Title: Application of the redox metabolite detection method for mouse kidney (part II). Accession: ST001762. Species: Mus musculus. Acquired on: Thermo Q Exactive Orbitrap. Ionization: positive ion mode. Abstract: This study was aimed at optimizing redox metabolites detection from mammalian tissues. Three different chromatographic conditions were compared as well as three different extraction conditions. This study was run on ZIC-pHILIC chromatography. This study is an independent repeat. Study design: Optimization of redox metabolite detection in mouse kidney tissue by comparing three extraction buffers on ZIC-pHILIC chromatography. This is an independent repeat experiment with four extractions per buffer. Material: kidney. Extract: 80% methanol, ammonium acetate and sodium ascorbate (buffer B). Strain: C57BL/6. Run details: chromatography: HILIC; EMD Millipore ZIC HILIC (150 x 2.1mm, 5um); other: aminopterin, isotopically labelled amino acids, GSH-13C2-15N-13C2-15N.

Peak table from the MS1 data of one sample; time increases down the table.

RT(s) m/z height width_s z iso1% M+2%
377 223.064 6.7e4 30 - - -
377 354.285 5.9e4 66 - - -
378 129.018 1.7e5 16 - - -
378 248.977 1.4e5 22 - - -
378 161.092 9.9e4 19 - - -
378 294.227 9.2e4 146 - - -
378 814.687 7.2e4 15 - - -
378 197.154 6.4e4 97 - - -
378 318.191 6.2e4 10 - - -
378 438.379 5.5e4 100 - - -
378 201.160 5.4e4 93 - - -
378 277.180 5.0e4 64 - - -
378 173.137 4.1e4 9 - - -
380 254.985 1.9e5 21 - - -
380 200.165 1.9e5 366 - - -
380 183.078 1.1e5 77 - - -
380 145.170 9.9e4 87 - - -
380 174.124 7.4e4 16 - - -
380 361.041 5.7e4 21 - - -
380 807.572 5.6e4 48 - - -
380 156.102 4.4e4 90 - - -
380 200.128 4.2e4 15 - - -
380 235.205 3.6e4 13 - - -
381 277.199 2.2e5 198 - - -
381 129.066 7.6e4 24 - - -
381 147.076 5.7e4 15 - - -
381 432.238 5.1e4 67 - - -
381 620.437 4.1e4 40 - - -
381 159.157 4.0e4 39 - - -
381 252.123 3.9e4 36 - - -
381 358.201 3.4e4 15 - - -
383 339.059 2.5e5 19 - - -
383 203.103 2.2e5 22 - - -
383 162.112 1.5e5 24 - - -
383 174.112 4.9e4 49 - - -
383 251.070 4.1e4 7 - - -
383 143.082 4.0e4 28 - - -
383 142.086 3.5e4 19 - - -
384 616.177 1.2e5 118 - - -
384 186.149 1.2e5 166 - - -
384 180.159 6.2e4 99 - - -
384 286.140 5.5e4 16 - - -
384 788.615 5.0e4 37 - - -
384 193.002 4.8e4 42 - - -
384 394.353 4.4e4 28 - - -
386 316.176 1.3e5 24 - - -
386 201.087 8.6e4 25 - - -
386 268.191 6.4e4 40 - - -
386 258.108 5.7e4 18 - - -
386 136.043 5.3e4 12 - - -
386 173.042 5.0e4 12 - - -
386 152.071 3.9e4 18 - - -
386 126.066 3.6e4 27 - - -
387 119.016 1.9e5 19 - - -
387 138.060 5.6e4 9 - - -
387 186.197 4.8e4 33 - - -
387 332.006 4.5e4 94 - - -
387 183.138 4.2e4 51 - - -
387 355.116 4.0e4 12 - - -
387 212.104 3.4e4 7 - - -
389 113.000 4.2e5 19 - - -
389 231.000 1.5e5 21 - - -
389 176.128 1.2e5 21 - - -
389 232.094 1.0e5 18 - - -
389 199.064 9.3e4 19 - - -
389 239.149 6.4e4 152 - - -
389 141.051 6.2e4 100 - - -
389 168.066 5.2e4 43 - - -
389 207.043 5.1e4 15 - - -
389 224.186 4.6e4 49 - - -
389 336.311 4.3e4 21 - - -
389 286.996 4.2e4 13 - - -
389 115.112 4.1e4 27 - - -
389 289.176 4.1e4 15 - - -
389 838.164 3.7e4 15 - - -
390 260.053 1.1e5 24 - - -
390 221.111 9.7e4 30 - - -
390 466.203 4.1e4 15 - - -
390 198.087 4.1e4 9 - - -
392 209.019 2.8e5 21 - - -
392 244.933 6.8e4 84 - - -
392 334.974 5.3e4 16 - - -
392 482.405 4.9e4 33 - - -
393 159.076 1.0e5 24 - - -
393 184.108 3.8e4 15 - - -
395 244.093 3.9e5 24 1 13 -
395 112.051 1.6e5 22 - - -
395 423.198 1.2e5 51 - - -
395 117.139 6.4e4 127 - - -
395 415.212 5.6e4 97 - - -
396 186.076 2.4e5 28 - - -
396 267.155 2.1e5 27 - - -
396 508.276 1.9e5 18 1 25 -
396 191.103 1.8e5 25 - - -
396 266.075 1.5e5 21 - - -
396 318.166 7.2e4 18 - - -
396 275.160 4.6e4 19 - - -
398 344.892 5.3e4 39 - - -
398 322.187 5.2e4 24 - - -
398 141.066 4.7e4 21 - - -
398 230.175 4.7e4 91 - - -
398 685.204 4.4e4 60 - - -
398 236.149 4.3e4 27 - - -
398 360.201 4.2e4 18 - - -
398 319.186 3.8e4 15 - - -
398 169.086 3.7e4 33 - - -
399 187.108 8.6e4 25 - - -
399 145.986 7.5e4 87 - - -
399 312.167 5.3e4 100 - - -
399 284.149 3.6e4 48 - - -
401 229.155 1.9e5 19 - - -
401 186.113 5.3e4 31 - - -
401 140.959 3.6e4 40 - - -
401 217.107 3.4e4 7 - - -
402 295.129 1.8e5 24 1 17 -
402 218.987 8.6e4 21 - - -
402 274.128 6.2e4 18 - - -
402 182.048 5.6e4 18 - - -
402 256.129 4.4e4 18 - - -
402 473.321 3.9e4 51 - - -
404 267.059 2.1e5 19 - - -
404 224.113 1.3e5 30 - - -
404 208.082 5.2e4 19 - - -
404 245.077 5.1e4 18 - - -
404 165.091 5.1e4 37 - - -
404 245.161 4.9e4 13 - - -
404 358.186 3.8e4 13 - - -
404 91.054 3.3e4 19 - - -
405 168.946 7.3e4 48 - - -
405 190.997 7.2e4 15 - - -
405 246.095 6.6e4 25 - - -
405 217.068 5.4e4 33 - - -
405 139.075 4.6e4 94 - - -
405 247.227 3.8e4 34 - - -
407 322.910 1.2e5 48 - - -
407 400.888 7.7e4 55 - - -
407 168.123 4.7e4 94 - - -
407 189.073 4.3e4 18 - - -
407 292.175 3.3e4 19 - - -
408 282.120 3.1e5 22 1 13 -
408 197.005 2.5e5 19 - - -
408 204.134 2.0e5 19 1 19 -
408 187.058 1.4e5 22 - - -
408 198.099 6.3e4 21 - - -
408 304.899 5.9e4 43 - - -
408 493.350 5.6e4 30 - - -
408 149.014 5.1e4 81 - - -
408 220.118 4.7e4 31 - - -
408 262.148 4.6e4 16 - - -
408 251.070 4.5e4 19 - - -
408 362.210 4.1e4 15 - - -
408 181.122 4.0e4 36 - - -
408 336.311 3.8e4 31 - - -
408 367.144 3.6e4 12 - - -
408 266.914 3.4e4 33 - - -
410 148.097 3.2e5 22 - - -
410 174.039 2.7e5 19 - - -
410 153.041 2.3e5 18 - - -
410 194.048 1.6e5 33 - - -
410 301.151 1.1e5 18 - - -
410 212.979 4.4e4 9 - - -
410 422.338 3.8e4 10 - - -
410 336.105 3.8e4 18 - - -
410 444.895 3.6e4 9 - - -
411 190.013 7.9e4 19 - - -
411 158.045 5.3e4 13 - - -
413 330.337 3.4e4 25 - - -
414 127.050 4.3e5 19 - - -
414 188.128 2.8e5 21 - - -
414 176.992 1.8e5 18 - - -
414 170.083 9.9e4 22 - - -
414 168.138 4.2e4 24 - - -
414 200.068 4.0e4 15 - - -
414 115.112 3.4e4 51 - - -
416 382.877 3.7e4 22 - - -
417 198.974 2.0e5 19 - - -
417 172.037 1.4e5 18 - - -
417 175.071 1.1e5 18 - - -
417 262.165 6.6e4 69 - - -
417 244.111 5.3e4 18 - - -
417 126.103 5.1e4 52 - - -
417 145.122 3.4e4 15 - - -
419 257.074 2.1e5 21 - - -
419 172.096 1.3e5 31 - - -
419 234.134 6.0e4 66 - - -
419 243.170 6.0e4 18 - - -
419 280.150 5.9e4 16 - - -
419 304.103 5.0e4 18 - - -
419 307.113 4.6e4 12 - - -
419 217.107 4.0e4 33 - - -
419 215.164 3.9e4 18 - - -
420 173.056 1.2e5 24 - - -
420 234.918 7.6e4 52 - - -
420 195.038 7.1e4 24 - - -
420 202.922 4.9e4 46 - - -
420 199.097 4.4e4 13 - - -
420 405.300 4.1e4 48 - - -
422 177.087 2.8e5 21 - - -
422 188.054 1.5e5 21 - - -
422 170.100 1.1e5 15 - - -
